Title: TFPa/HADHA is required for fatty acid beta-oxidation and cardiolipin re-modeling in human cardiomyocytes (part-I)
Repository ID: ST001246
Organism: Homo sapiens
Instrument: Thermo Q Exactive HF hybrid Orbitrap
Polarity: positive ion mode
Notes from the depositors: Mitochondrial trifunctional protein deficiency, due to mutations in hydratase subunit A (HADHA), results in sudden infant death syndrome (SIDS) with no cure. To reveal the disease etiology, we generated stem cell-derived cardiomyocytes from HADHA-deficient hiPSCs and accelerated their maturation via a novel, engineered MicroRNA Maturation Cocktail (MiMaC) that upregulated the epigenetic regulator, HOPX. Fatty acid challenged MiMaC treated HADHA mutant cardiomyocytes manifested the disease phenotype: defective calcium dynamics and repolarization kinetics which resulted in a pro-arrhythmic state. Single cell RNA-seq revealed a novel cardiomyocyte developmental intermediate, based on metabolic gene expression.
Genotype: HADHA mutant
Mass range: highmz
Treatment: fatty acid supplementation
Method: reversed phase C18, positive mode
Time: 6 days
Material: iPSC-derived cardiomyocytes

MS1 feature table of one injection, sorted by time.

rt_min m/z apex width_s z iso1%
9.47 1535.426 3.5e4 3 - -
9.49 1482.944 4.3e4 5 - -
9.50 1606.886 3.9e4 2 - -
9.50 1535.468 3.5e4 3 - -
9.50 1471.956 3.8e5 3 - -
9.50 1423.963 1.9e5 9 1 81
9.50 1551.899 1.1e5 5 1 99
9.50 1570.961 6.0e4 1 - -
9.50 1630.856 3.5e4 8 1 98
9.51 1472.455 6.4e4 3 1 72
9.51 1595.386 4.7e4 4 2 176
9.51 1494.447 8.3e4 5 1 136
9.51 1567.417 5.9e4 8 - -
9.51 1516.443 5.4e4 5 - -
9.51 1504.941 4.5e4 5 2 124
9.51 1493.449 4.3e4 8 - -
9.51 1670.818 4.0e4 3 1 99
9.51 1594.386 3.6e4 5 2 207
9.51 1564.406 3.5e4 4 2 162
9.51 1493.943 3.6e5 7 1 89
9.51 1472.959 3.6e5 4 - -
9.51 1401.981 2.4e5 4 1 81
9.51 1419.006 2.3e5 4 1 79
9.51 1507.453 2.1e5 7 1 97
9.51 1484.965 1.7e5 5 1 92
9.51 1695.829 1.0e5 10 1 79
9.51 1535.919 9.7e4 7 1 127
9.51 1536.424 8.9e4 5 2 140
9.51 1547.065 8.1e4 3 1 51
9.51 1483.453 7.9e4 3 1 96
9.51 1447.943 7.4e4 2 - -
9.51 1531.941 7.1e4 2 - -
9.51 1530.036 6.4e4 5 1 98
9.51 1707.854 5.2e4 2 1 70
9.51 1548.426 5.2e4 9 2 173
9.51 1687.886 5.2e4 3 1 62
9.51 1609.855 5.1e4 4 1 85
9.51 1552.019 4.9e4 3 1 83
9.51 1623.867 4.8e4 2 1 87
9.51 1606.384 4.8e4 4 - -
9.51 1751.776 4.7e4 3 1 83
9.51 1633.391 4.6e4 4 - -
9.51 1756.794 4.3e4 4 - -
9.51 1619.388 4.3e4 3 - -
9.51 1575.428 4.2e4 2 - -
9.51 1392.992 3.4e4 9 - -
9.51 1583.404 3.3e4 3 1 83
9.51 1725.836 3.3e4 3 - -
9.52 1497.467 1.7e5 7 - -
9.52 1486.471 1.2e5 6 - -
9.52 1615.882 5.6e4 2 - -
9.52 1545.457 5.0e4 1 - -
9.52 1563.435 4.8e4 2 - -
9.52 1556.418 3.7e4 3 - -
9.52 1586.901 3.7e4 4 - -
9.52 1552.408 3.3e4 3 1 85
9.52 1587.411 3.3e4 4 - -
9.52 1566.906 7.3e4 4 - -
9.52 1679.355 4.0e4 4 - -
9.52 1570.415 3.5e4 3 1 107
9.53 1576.405 5.5e4 7 - -
9.53 1651.870 4.1e4 3 - -
9.53 1485.469 1.9e5 6 - -
9.53 1474.472 4.5e4 5 - -
9.53 1632.857 4.2e4 2 - -
9.54 1751.796 4.2e4 7 - -
9.54 1496.461 2.2e5 7 - -
9.54 1606.908 5.4e4 5 - -
9.54 1724.841 3.9e4 8 - -
9.55 1506.949 1.8e5 7 1 127
9.55 1486.976 9.6e4 7 1 86
9.55 1518.453 8.9e4 8 - -
9.55 1504.445 5.8e4 7 - -
9.55 1514.440 5.6e4 6 - -
9.55 1555.129 5.4e4 7 - -
9.55 1667.359 3.8e4 8 - -
9.55 1492.445 3.5e4 2 - -
9.55 1700.843 3.4e4 3 - -
9.55 1513.937 1.8e5 8 - -
9.55 1459.029 8.6e4 7 - -
9.55 1488.486 8.4e4 3 - -
9.55 1546.429 7.3e4 6 1 89
9.55 1454.220 6.8e4 6 1 92
9.55 1471.250 6.7e4 6 1 92
9.55 1558.433 5.5e4 8 2 118
9.55 1559.930 5.3e4 8 - -
9.55 1569.427 5.1e4 7 - -
9.55 1435.999 5.1e4 4 1 70
9.55 1476.203 5.0e4 4 1 95
9.55 1709.848 4.9e4 7 1 51
9.55 1528.934 4.7e4 6 2 104
9.55 1524.424 4.2e4 7 2 117
9.56 1549.437 2.6e5 7 - -
9.56 1587.944 9.7e4 9 1 75
9.56 1574.903 8.3e4 6 - -
9.56 1637.373 8.1e4 5 - -
9.56 1571.891 7.4e4 7 - -
9.56 1555.915 6.3e4 9 1 108
9.56 1577.409 5.8e4 9 - -
9.56 1633.883 5.0e4 3 - -
9.56 1554.417 4.8e4 8 - -
9.56 1607.395 9.9e4 8 - -
9.56 1525.430 8.0e4 4 1 66
9.56 1515.441 5.1e4 7 - -
9.56 1513.438 5.0e4 3 - -
9.56 1614.881 4.5e4 7 - -
9.56 1505.940 7.5e4 7 - -
9.56 1649.380 5.5e4 5 1 127
9.56 1696.338 3.6e4 4 - -
9.57 1555.421 4.9e4 3 - -
9.58 1508.963 4.4e5 7 2 160
9.58 1738.475 3.2e5 4 - -
9.58 1203.335 3.2e5 4 1 116
9.58 1550.438 2.5e5 7 1 47
9.58 1637.875 2.1e5 9 1 69
9.58 1548.926 1.9e5 6 1 140
9.58 1491.956 1.8e5 8 1 92
9.58 1514.941 1.6e5 8 1 83
9.58 1517.451 1.5e5 7 - -
9.58 1620.905 1.2e5 8 1 77
9.58 1592.921 1.2e5 6 - -
9.58 1541.113 1.2e5 4 1 79
9.58 1588.951 1.1e5 4 1 54
9.58 1609.400 9.3e4 8 1 49
9.58 1487.483 8.9e4 5 - -
9.58 1766.489 8.2e4 3 1 95
9.58 1697.835 8.2e4 10 1 74
9.58 1617.913 8.1e4 9 1 86
9.58 1538.942 6.8e4 4 - -
9.58 1636.374 6.7e4 4 2 261
9.58 1556.134 6.6e4 6 1 54
9.58 1754.793 6.5e4 2 - -
9.58 1645.904 6.3e4 8 1 139
9.58 1588.413 6.1e4 8 1 76
9.58 1557.422 6.1e4 4 - -
9.58 1598.908 6.0e4 10 - -
9.58 1704.861 5.8e4 4 1 78
9.58 1666.352 5.8e4 3 2 104
9.58 1596.396 5.4e4 5 2 117
9.58 1453.795 5.2e4 2 - -
9.58 1540.957 5.1e4 8 - -
9.58 1568.418 4.9e4 7 - -
9.58 1629.857 4.8e4 5 - -
9.58 1633.395 4.2e4 2 - -
9.58 1810.554 4.2e4 3 1 79
9.58 1539.441 4.1e4 2 - -
9.58 1623.396 3.8e4 5 - -
9.58 1440.992 3.8e4 3 - -
9.58 1545.457 3.4e4 3 - -
9.58 1662.892 1.5e5 7 - -
9.58 1578.414 1.4e5 8 1 120
9.58 1592.427 1.3e5 6 - -
9.58 1607.895 1.2e5 8 1 84
9.58 1519.454 1.2e5 9 - -
9.58 1500.484 1.1e5 5 - -
9.58 1563.950 8.8e4 6 - -
9.58 1694.833 7.5e4 11 - -
9.58 1572.897 6.9e4 8 1 89
9.58 1613.882 6.2e4 2 - -
9.58 1567.917 5.9e4 7 1 97
9.58 1634.895 5.8e4 2 - -
9.58 1651.890 5.5e4 3 - -
9.58 1665.351 5.3e4 4 2 115
9.58 1564.433 4.8e4 5 - -
9.58 1560.437 4.1e4 4 - -
9.58 1503.451 4.1e4 1 - -
9.58 1675.853 4.1e4 5 - -
9.58 1647.382 3.7e4 5 - -
9.58 1646.381 3.7e4 3 2 234
9.58 1596.915 3.5e4 3 - -
9.58 1663.389 3.4e4 6 - -
9.58 1673.861 3.4e4 2 - -
9.58 1543.439 3.3e4 2 2 157
9.59 1635.872 1.6e5 8 1 108
9.59 1506.456 1.3e5 7 - -
9.59 1562.443 1.1e5 7 2 145
9.59 1667.863 5.4e4 5 - -
9.59 1781.501 4.7e4 4 1 139
9.59 1778.806 4.5e4 8 - -
9.59 1584.413 4.5e4 4 2 95
9.59 1648.890 4.5e4 6 1 158
9.59 1756.804 4.3e4 2 - -
9.59 1708.337 4.3e4 4 2 106
9.59 1604.401 4.1e4 4 - -
9.59 1527.928 3.7e4 5 2 206
9.59 1571.430 3.6e4 4 - -
9.59 1202.334 2.6e5 4 - -
9.59 1547.972 9.0e4 3 - -
9.59 1608.394 8.8e4 8 - -
9.59 1638.377 6.2e4 9 - -
9.59 1539.951 6.0e4 7 - -
9.59 1783.500 5.3e4 3 - -
9.59 1780.807 4.8e4 8 - -
9.59 1600.911 4.7e4 10 - -
9.59 1680.364 4.6e4 6 - -
9.59 1529.922 4.5e4 6 - -
9.59 1660.378 4.0e4 7 - -
9.59 1623.896 3.9e4 8 1 99
9.59 1713.876 3.5e4 7 - -
9.59 1631.400 3.5e4 6 - -
